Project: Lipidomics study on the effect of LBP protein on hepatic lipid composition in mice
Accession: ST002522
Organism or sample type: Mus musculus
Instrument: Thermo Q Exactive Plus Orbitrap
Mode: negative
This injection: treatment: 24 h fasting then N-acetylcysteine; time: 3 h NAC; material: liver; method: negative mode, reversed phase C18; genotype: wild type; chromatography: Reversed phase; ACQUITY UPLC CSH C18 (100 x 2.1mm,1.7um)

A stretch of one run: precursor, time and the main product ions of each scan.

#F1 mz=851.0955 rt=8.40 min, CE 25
m/z | I
--- | ---
791.5433 | 1.00
327.2329 | 0.95
255.2328 | 0.74
328.2363 | 0.46
283.2430 | 0.36
790.5402 | 0.30
256.2362 | 0.22
480.3098 | 0.16
284.2463 | 0.16
481.3130 | 0.09
229.1955 | 0.06
168.0426 | 0.06
224.0694 | 0.05
87.9482 | 0.03
462.3003 | 0.02
301.2155 | 0.02

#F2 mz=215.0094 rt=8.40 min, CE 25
m/z | I
--- | ---
215.0094 | 1.00
215.0591 | 0.01
215.1281 | 0.01

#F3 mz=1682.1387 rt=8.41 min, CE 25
m/z | I
--- | ---
327.2331 | 1.00
817.5592 | 0.59
816.5562 | 0.58
790.5407 | 0.55
791.5444 | 0.52
283.2431 | 0.33
281.2487 | 0.32
255.2329 | 0.29
328.2366 | 0.28
284.2465 | 0.09
506.3249 | 0.09
480.3109 | 0.08
282.2528 | 0.08
256.2361 | 0.06
168.0422 | 0.06
229.1967 | 0.05
507.3314 | 0.03
224.0685 | 0.03
301.2208 | 0.02
850.5578 | 0.02
481.3133 | 0.02
851.5620 | 0.02

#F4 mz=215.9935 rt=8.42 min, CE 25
m/z | I
--- | ---
215.9931 | 1.00
144.0084 | 0.02

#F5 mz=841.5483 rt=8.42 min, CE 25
m/z | I
--- | ---
841.5524 | 1.00
327.2328 | 0.82
255.2328 | 0.55
283.2427 | 0.36
791.5415 | 0.22
303.2338 | 0.21
281.2486 | 0.15
328.2379 | 0.15
531.3204 | 0.13
304.2364 | 0.11
229.1963 | 0.07
301.2083 | 0.06
256.2369 | 0.05
284.2475 | 0.04
75.0076 | 0.04
513.3108 | 0.03
113.0235 | 0.03
301.2413 | 0.03
684.4213 | 0.03
139.0062 | 0.03
275.0806 | 0.03
319.3825 | 0.03

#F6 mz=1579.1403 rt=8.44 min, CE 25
m/z | I
--- | ---
687.5450 | 1.00
816.5558 | 0.09
168.0424 | 0.05
327.2331 | 0.05
281.2483 | 0.03
76.3931 | 0.03
747.5674 | 0.02
78.9579 | 0.02

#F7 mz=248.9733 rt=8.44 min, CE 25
m/z | I
--- | ---
248.9731 | 1.00
249.0344 | 0.01
249.1492 | 0.01

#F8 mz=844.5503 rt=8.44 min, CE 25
m/z | I
--- | ---
844.5505 | 1.00
419.2570 | 0.46
283.2678 | 0.44
327.2329 | 0.44
152.9952 | 0.11
463.2238 | 0.09
534.3233 | 0.08
301.2152 | 0.07
194.0213 | 0.05
78.9579 | 0.03
303.2346 | 0.03
277.2182 | 0.03
250.0490 | 0.03
304.2364 | 0.03
516.3102 | 0.02
255.2334 | 0.02
724.3115 | 0.02
229.1969 | 0.02
144.9075 | 0.02
110.9472 | 0.01
636.8695 | 0.01
134.9837 | 0.01

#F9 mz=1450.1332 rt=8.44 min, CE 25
m/z | I
--- | ---
687.5453 | 1.00
168.0422 | 0.03
747.5646 | 0.03

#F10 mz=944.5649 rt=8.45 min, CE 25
m/z | I
--- | ---
112.9847 | 1.00
327.2334 | 0.03
281.2496 | 0.03
899.2478 | 0.03
255.2315 | 0.03
416.1917 | 0.03
110.9369 | 0.03

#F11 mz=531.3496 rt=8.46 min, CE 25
m/z | I
--- | ---
531.3505 | 1.00
487.3611 | 0.08
457.3502 | 0.07
162.8925 | 0.04
429.3563 | 0.02
115.9196 | 0.02
116.9277 | 0.01
89.0040 | 0.01
132.8346 | 0.01
301.2414 | 0.01
132.8451 | 0.01
301.2021 | 0.01
486.2751 | 0.01
99.9249 | 0.01
443.3702 | 0.01
116.9191 | 0.01

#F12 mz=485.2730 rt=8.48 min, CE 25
m/z | I
--- | ---
116.9276 | 1.00
115.9197 | 0.92
485.2733 | 0.52
100.9326 | 0.06
99.9249 | 0.02

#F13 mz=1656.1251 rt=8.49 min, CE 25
m/z | I
--- | ---
790.5405 | 1.00
791.5444 | 0.92
327.2329 | 0.84
255.2328 | 0.49
283.2428 | 0.30
328.2363 | 0.25
480.3093 | 0.15
256.2360 | 0.11
284.2458 | 0.07
481.3128 | 0.06
301.2257 | 0.06
87.8374 | 0.04
850.5551 | 0.03
168.0423 | 0.03
229.1951 | 0.03
87.9490 | 0.03
462.2989 | 0.03
224.0682 | 0.03
78.9579 | 0.02

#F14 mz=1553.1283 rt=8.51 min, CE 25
m/z | I
--- | ---
687.5452 | 1.00
688.5492 | 0.82
168.0420 | 0.08
327.2324 | 0.08
790.5406 | 0.07
791.5439 | 0.07
255.2321 | 0.04
301.2191 | 0.03
78.9578 | 0.03
76.3934 | 0.03
76.5048 | 0.03
283.2418 | 0.02

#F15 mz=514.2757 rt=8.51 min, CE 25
m/z | I
--- | ---
116.9276 | 1.00
514.2760 | 0.93
99.9248 | 0.40
488.2963 | 0.33
115.9197 | 0.27
485.2723 | 0.26
145.9306 | 0.19
470.2848 | 0.07
502.2770 | 0.05
101.9405 | 0.03
214.2477 | 0.02
140.1177 | 0.02
146.1045 | 0.02

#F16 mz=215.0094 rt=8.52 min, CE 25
m/z | I
--- | ---
215.0094 | 1.00
215.1281 | 0.01
215.0587 | 0.01

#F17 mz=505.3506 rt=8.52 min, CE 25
m/z | I
--- | ---
505.3508 | 1.00
301.2126 | 0.05
301.2493 | 0.02
367.1009 | 0.02
459.3271 | 0.02
111.9438 | 0.02

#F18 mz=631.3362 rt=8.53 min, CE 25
m/z | I
--- | ---
159.0839 | 1.00
301.2038 | 0.23
474.8692 | 0.11
376.2678 | 0.11
208.7816 | 0.10
121.9527 | 0.09

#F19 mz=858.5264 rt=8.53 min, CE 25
m/z | I
--- | ---
327.2330 | 1.00
790.5386 | 0.93
255.2327 | 0.73
283.2421 | 0.41
858.5199 | 0.40
480.3116 | 0.23
301.2212 | 0.13
304.2361 | 0.06
303.2337 | 0.05
462.3010 | 0.05
281.2527 | 0.05
224.0700 | 0.04
256.2345 | 0.04
192.1338 | 0.04
199.1451 | 0.04

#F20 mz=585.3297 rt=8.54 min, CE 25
m/z | I
--- | ---
159.0839 | 1.00
569.2975 | 0.02

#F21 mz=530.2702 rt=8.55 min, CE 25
m/z | I
--- | ---
115.9197 | 1.00
99.9248 | 0.70
116.9274 | 0.50
144.9225 | 0.36
485.2732 | 0.30
486.2787 | 0.20
117.9355 | 0.17
530.2746 | 0.16
301.2365 | 0.12
320.0004 | 0.07
100.9328 | 0.07
266.7381 | 0.07
486.3648 | 0.07
246.1694 | 0.07
391.1325 | 0.06
146.9523 | 0.06
99.0520 | 0.06
113.9378 | 0.06

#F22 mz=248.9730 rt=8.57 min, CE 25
m/z | I
--- | ---
248.9729 | 1.00
249.0341 | 0.01
249.1491 | 0.01
248.9112 | 0.01

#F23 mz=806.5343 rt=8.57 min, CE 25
m/z | I
--- | ---
255.2328 | 1.00
299.2585 | 0.82
391.2270 | 0.60
327.2333 | 0.55
719.4720 | 0.53
806.5333 | 0.46
152.9954 | 0.33
301.2271 | 0.30
78.9579 | 0.20
283.2426 | 0.20
409.2341 | 0.19
279.2318 | 0.13
475.2365 | 0.10
229.1942 | 0.08
301.1918 | 0.07

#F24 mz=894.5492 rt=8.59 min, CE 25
m/z | I
--- | ---
112.9847 | 1.00
894.5532 | 0.24
327.2328 | 0.22
762.5085 | 0.20
255.2330 | 0.13
283.2434 | 0.06
452.2800 | 0.03
303.2336 | 0.03
152.9953 | 0.03
391.2281 | 0.03
804.5153 | 0.02
301.2287 | 0.02

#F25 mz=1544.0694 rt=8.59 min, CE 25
m/z | I
--- | ---
762.5081 | 1.00
327.2328 | 0.83
255.2328 | 0.54
283.2430 | 0.32
452.2784 | 0.16
140.0110 | 0.04
229.1962 | 0.04
84.7224 | 0.04
196.0374 | 0.04
434.2662 | 0.03

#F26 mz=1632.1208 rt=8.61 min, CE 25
m/z | I
--- | ---
790.5393 | 1.00
766.5399 | 0.91
303.2328 | 0.85
255.2325 | 0.63
327.2328 | 0.52
283.2434 | 0.21
301.2218 | 0.16
480.3083 | 0.16
168.0424 | 0.04
462.2974 | 0.04
85.1709 | 0.04
87.8374 | 0.04
826.5519 | 0.04
727.5851 | 0.03
259.2447 | 0.03
98.2746 | 0.03
840.1572 | 0.03
208.7464 | 0.03
959.5126 | 0.03
224.3574 | 0.02
224.0679 | 0.02
188.8902 | 0.02

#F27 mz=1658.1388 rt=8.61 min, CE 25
m/z | I
--- | ---
816.5551 | 1.00
766.5415 | 0.86
303.2328 | 0.79
327.2337 | 0.52
281.2478 | 0.37
255.2330 | 0.32
283.2430 | 0.16
301.2349 | 0.13
480.3087 | 0.09
506.3259 | 0.09
876.5839 | 0.05
319.4582 | 0.05
185.7779 | 0.05
185.4145 | 0.05
251.3040 | 0.05

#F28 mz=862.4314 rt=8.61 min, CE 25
m/z | I
--- | ---
862.4259 | 1.00
301.2155 | 0.72
802.3771 | 0.63
518.1954 | 0.58
844.4234 | 0.41
585.3939 | 0.31
97.8977 | 0.27
188.9101 | 0.26

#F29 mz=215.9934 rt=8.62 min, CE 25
m/z | I
--- | ---
215.9933 | 1.00
144.0080 | 0.02

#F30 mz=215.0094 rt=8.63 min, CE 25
m/z | I
--- | ---
215.0095 | 1.00
215.1273 | 0.01
215.0589 | 0.01
215.0484 | 0.01

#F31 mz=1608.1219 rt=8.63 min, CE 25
m/z | I
--- | ---
766.5394 | 1.00
303.2328 | 0.96
255.2328 | 0.34
480.3097 | 0.10
259.2431 | 0.05
826.5615 | 0.04
85.1702 | 0.04
168.0425 | 0.02

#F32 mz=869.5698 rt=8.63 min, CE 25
m/z | I
--- | ---
88.0029 | 1.00
87.0077 | 0.36
303.2339 | 0.12
766.5372 | 0.08
869.5641 | 0.06
255.2320 | 0.06
356.1903 | 0.04
123.0902 | 0.04
301.2210 | 0.04
115.0589 | 0.04

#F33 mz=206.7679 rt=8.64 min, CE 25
m/z | I
--- | ---
110.9326 | 1.00
98.2675 | 0.94
76.0554 | 0.82
160.6118 | 0.71
76.4730 | 0.69
93.9144 | 0.67

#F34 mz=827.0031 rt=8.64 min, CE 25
m/z | I
--- | ---
303.2329 | 1.00
255.2328 | 0.42
766.5399 | 0.36
767.5435 | 0.20
304.2363 | 0.15
480.3097 | 0.09
259.2430 | 0.06
256.2362 | 0.05
168.0423 | 0.03
224.0693 | 0.02

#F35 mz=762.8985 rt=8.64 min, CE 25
m/z | I
--- | ---
327.2329 | 1.00
255.2329 | 0.85
283.2431 | 0.43
452.2784 | 0.20
328.2368 | 0.11
140.0110 | 0.08
196.0375 | 0.07
229.1958 | 0.07
256.2365 | 0.06
284.2467 | 0.04
434.2683 | 0.04

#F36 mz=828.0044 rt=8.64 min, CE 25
m/z | I
--- | ---
303.2329 | 1.00
767.5432 | 0.81
304.2363 | 0.81
255.2328 | 0.44
256.2361 | 0.24
768.5460 | 0.13
481.3131 | 0.09
480.3097 | 0.07
259.2426 | 0.07
305.2394 | 0.05
168.0419 | 0.04
260.2471 | 0.04
766.5428 | 0.03
224.0683 | 0.03

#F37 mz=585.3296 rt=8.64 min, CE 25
m/z | I
--- | ---
159.0839 | 1.00
301.2130 | 0.03

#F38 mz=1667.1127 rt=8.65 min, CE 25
m/z | I
--- | ---
886.5534 | 1.00
885.5507 | 0.94
241.0117 | 0.20
303.2328 | 0.20
283.2642 | 0.19
419.2571 | 0.11
581.3107 | 0.09
152.9951 | 0.06
304.2362 | 0.06
78.9579 | 0.05
223.0010 | 0.05
284.2674 | 0.05
582.3138 | 0.04
98.5050 | 0.04
98.3935 | 0.03
420.2606 | 0.03
297.0379 | 0.03
599.3222 | 0.02

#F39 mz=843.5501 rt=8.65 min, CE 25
m/z | I
--- | ---
301.2289 | 1.00
385.1974 | 0.32
99.3717 | 0.29
126.2312 | 0.29
299.1742 | 0.26

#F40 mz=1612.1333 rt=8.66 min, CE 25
m/z | I
--- | ---
303.2329 | 1.00
768.5475 | 0.95
304.2364 | 0.91
767.5456 | 0.81
769.5501 | 0.57
255.2329 | 0.55
762.5093 | 0.38
305.2391 | 0.32
766.5370 | 0.26
327.2329 | 0.25
301.2285 | 0.23
770.5468 | 0.22
256.2367 | 0.21
257.2386 | 0.11
481.3109 | 0.08
480.3106 | 0.08
283.2434 | 0.08
306.2424 | 0.07
482.3183 | 0.07
828.5537 | 0.04
452.2814 | 0.04
1393.6298 | 0.04

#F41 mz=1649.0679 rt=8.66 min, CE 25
m/z | I
--- | ---
886.5533 | 1.00
885.5504 | 0.94
241.0116 | 0.21
283.2642 | 0.18
303.2328 | 0.18
419.2567 | 0.10
581.3100 | 0.08
152.9950 | 0.06
304.2359 | 0.05
284.2679 | 0.04
78.9579 | 0.04
223.0010 | 0.04
582.3144 | 0.04
98.5050 | 0.04
98.3935 | 0.03
420.2600 | 0.03
297.0379 | 0.03

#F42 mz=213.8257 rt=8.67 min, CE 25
m/z | I
--- | ---
186.1126 | 1.00
135.0806 | 0.94
144.8993 | 0.88
103.8615 | 0.79

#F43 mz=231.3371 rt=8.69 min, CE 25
m/z | I
--- | ---
187.9413 | 1.00
115.9197 | 0.74
99.9248 | 0.62
175.9410 | 0.38
144.9227 | 0.34
143.9512 | 0.30
116.9275 | 0.25
186.9338 | 0.25
218.9231 | 0.15
100.9324 | 0.12
157.9303 | 0.12
85.9452 | 0.06
129.9345 | 0.03

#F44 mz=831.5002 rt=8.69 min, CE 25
m/z | I
--- | ---
763.5120 | 1.00
327.2329 | 0.54
328.2367 | 0.49
255.2330 | 0.44
256.2356 | 0.33
771.5536 | 0.21
283.2425 | 0.18
304.2358 | 0.16
284.2469 | 0.15
305.2398 | 0.15
452.2768 | 0.13
453.2810 | 0.11
306.2418 | 0.08
769.5511 | 0.06
301.2330 | 0.06
303.2328 | 0.05
763.3550 | 0.05
140.0105 | 0.05
301.1992 | 0.04
483.3155 | 0.04
258.2393 | 0.04
144.8947 | 0.03

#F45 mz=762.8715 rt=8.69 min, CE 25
m/z | I
--- | ---
327.2327 | 1.00
255.2328 | 0.86
283.2430 | 0.44
452.2785 | 0.21
328.2360 | 0.12
140.0109 | 0.09
256.2357 | 0.07
229.1960 | 0.07
196.0372 | 0.07
284.2466 | 0.04
434.2660 | 0.03
453.2816 | 0.03

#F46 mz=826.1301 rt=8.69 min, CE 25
m/z | I
--- | ---
303.2328 | 1.00
766.5397 | 0.70
255.2328 | 0.34
480.3098 | 0.11
259.2430 | 0.05
168.0413 | 0.02

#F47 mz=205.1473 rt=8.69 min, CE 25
m/z | I
--- | ---
113.0235 | 1.00
131.0349 | 0.51
161.0361 | 0.38
161.0599 | 0.34
143.1258 | 0.29
144.8920 | 0.28
125.0214 | 0.28

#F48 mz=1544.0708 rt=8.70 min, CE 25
m/z | I
--- | ---
327.2330 | 1.00
762.5085 | 0.77
763.5120 | 0.76
255.2329 | 0.73
283.2432 | 0.38
328.2364 | 0.33
452.2787 | 0.18
256.2362 | 0.17
284.2467 | 0.11
140.0110 | 0.06
229.1962 | 0.06
453.2822 | 0.06
196.0377 | 0.04
78.9580 | 0.04
434.2676 | 0.03
84.8339 | 0.03
84.7224 | 0.03

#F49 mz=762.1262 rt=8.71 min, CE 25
m/z | I
--- | ---
327.2328 | 1.00
255.2328 | 0.85
283.2431 | 0.44
452.2781 | 0.20
140.0108 | 0.07
229.1961 | 0.07
196.0375 | 0.06
434.2666 | 0.03
301.2201 | 0.03

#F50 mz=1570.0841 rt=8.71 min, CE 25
m/z | I
--- | ---
327.2330 | 1.00
762.5082 | 0.79
255.2329 | 0.75
763.5120 | 0.75
283.2430 | 0.37
328.2364 | 0.34
452.2784 | 0.19
256.2364 | 0.16
284.2466 | 0.11
140.0107 | 0.06
229.1960 | 0.06
453.2830 | 0.06
196.0377 | 0.05
78.9580 | 0.04
434.2664 | 0.03
84.7224 | 0.03
84.8339 | 0.02

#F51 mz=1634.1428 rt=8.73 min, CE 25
m/z | I
--- | ---
303.2328 | 1.00
792.5549 | 0.65
766.5394 | 0.62
255.2327 | 0.28
281.2486 | 0.16
329.2484 | 0.11
480.3096 | 0.06
259.2435 | 0.05
506.3239 | 0.04
870.5558 | 0.03
885.5563 | 0.03
228.9635 | 0.03
826.5564 | 0.03
85.1707 | 0.02
224.0689 | 0.02
852.5732 | 0.02
168.0441 | 0.02
301.2200 | 0.02

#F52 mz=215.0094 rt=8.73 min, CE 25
m/z | I
--- | ---
215.0093 | 1.00
215.1275 | 0.01
215.0581 | 0.01
215.0486 | 0.01
214.9606 | 0.01

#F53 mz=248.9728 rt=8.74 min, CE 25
m/z | I
--- | ---
248.9730 | 1.00
249.0354 | 0.01
249.1492 | 0.01
248.9108 | 0.01

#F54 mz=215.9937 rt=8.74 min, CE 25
m/z | I
--- | ---
215.9933 | 1.00
144.0082 | 0.02

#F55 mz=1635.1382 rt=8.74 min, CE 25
m/z | I
--- | ---
303.2328 | 1.00
766.5396 | 0.41
792.5557 | 0.40
793.5585 | 0.40
767.5435 | 0.33
304.2362 | 0.29
255.2327 | 0.22
281.2485 | 0.18
259.2426 | 0.05
256.2361 | 0.05
329.2485 | 0.05
282.2526 | 0.05
480.3112 | 0.05
506.3266 | 0.04
168.0433 | 0.03
301.2290 | 0.03
886.5529 | 0.02
870.5413 | 0.02

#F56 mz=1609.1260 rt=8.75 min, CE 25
m/z | I
--- | ---
303.2329 | 1.00
766.5400 | 0.82
767.5420 | 0.78
255.2326 | 0.41
304.2362 | 0.31
480.3122 | 0.11
256.2372 | 0.10
259.2430 | 0.06
301.2203 | 0.05
826.5560 | 0.04
827.5614 | 0.03
85.2823 | 0.03
168.0433 | 0.03
788.5157 | 0.03
85.1707 | 0.03
327.2331 | 0.02
224.0698 | 0.02

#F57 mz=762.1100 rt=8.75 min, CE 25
m/z | I
--- | ---
327.2329 | 1.00
255.2329 | 0.81
283.2432 | 0.42
452.2779 | 0.20
140.0112 | 0.06
229.1955 | 0.06
196.0374 | 0.04
434.2705 | 0.04

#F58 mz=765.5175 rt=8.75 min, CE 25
m/z | I
--- | ---
765.5177 | 1.00
328.2365 | 0.80
256.2364 | 0.65
329.2395 | 0.60
255.2327 | 0.47
284.2467 | 0.42
327.2334 | 0.41
257.2392 | 0.38
330.2431 | 0.25
283.2431 | 0.23
285.2501 | 0.22
454.2852 | 0.16
453.2829 | 0.13
258.2412 | 0.10
455.2878 | 0.10
140.0108 | 0.09
196.0376 | 0.07
286.2533 | 0.06
230.1997 | 0.06
229.1958 | 0.05
78.9580 | 0.04
301.2299 | 0.04

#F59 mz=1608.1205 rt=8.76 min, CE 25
m/z | I
--- | ---
766.5394 | 1.00
303.2330 | 0.86
255.2328 | 0.32
480.3094 | 0.08
327.2318 | 0.05
826.5608 | 0.05
259.2433 | 0.04
301.2091 | 0.04
788.5218 | 0.04
85.1704 | 0.04
766.7014 | 0.03
281.2491 | 0.03
168.0427 | 0.02

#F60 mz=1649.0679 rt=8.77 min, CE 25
m/z | I
--- | ---
886.5533 | 1.00
885.5509 | 0.90
241.0118 | 0.16
303.2322 | 0.16
283.2650 | 0.13
419.2558 | 0.09
581.3126 | 0.08
301.2047 | 0.05
304.2359 | 0.05
223.0004 | 0.05
152.9949 | 0.05
78.9577 | 0.04
582.3160 | 0.04
284.2686 | 0.04
98.3935 | 0.03
301.2471 | 0.03
98.5055 | 0.03
599.3145 | 0.03
886.7537 | 0.02
420.2591 | 0.02

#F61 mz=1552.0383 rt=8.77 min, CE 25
m/z | I
--- | ---
327.2328 | 1.00
788.5237 | 0.60
762.5078 | 0.54
281.2486 | 0.38
283.2430 | 0.38
255.2327 | 0.33
478.2938 | 0.10
452.2785 | 0.08
229.1961 | 0.05
140.0108 | 0.05
196.0375 | 0.04
78.9579 | 0.02
87.6129 | 0.02
301.2198 | 0.02

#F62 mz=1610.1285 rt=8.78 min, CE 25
m/z | I
--- | ---
303.2328 | 1.00
792.5549 | 0.90
742.5394 | 0.86
279.2329 | 0.73
255.2328 | 0.37
281.2482 | 0.37
767.5445 | 0.20
766.5352 | 0.15
768.5447 | 0.12
304.2362 | 0.11
301.2102 | 0.08
506.3272 | 0.06
802.5607 | 0.06
259.2435 | 0.05
480.3094 | 0.05
852.5695 | 0.04
329.2484 | 0.04
256.2371 | 0.04
301.2518 | 0.03
88.0612 | 0.03
168.0439 | 0.03
792.3847 | 0.03

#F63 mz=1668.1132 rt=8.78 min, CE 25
m/z | I
--- | ---
885.5501 | 1.00
886.5532 | 1.00
283.2641 | 0.21
241.0112 | 0.20
303.2317 | 0.17
419.2560 | 0.10
581.3109 | 0.08
78.9579 | 0.06
152.9950 | 0.06
301.2078 | 0.06
304.2361 | 0.04
223.0013 | 0.04
301.2409 | 0.04
98.3941 | 0.04
98.5059 | 0.04
420.2574 | 0.03
582.3144 | 0.03
861.5304 | 0.03
227.6895 | 0.03
201.8416 | 0.03
78.1029 | 0.03
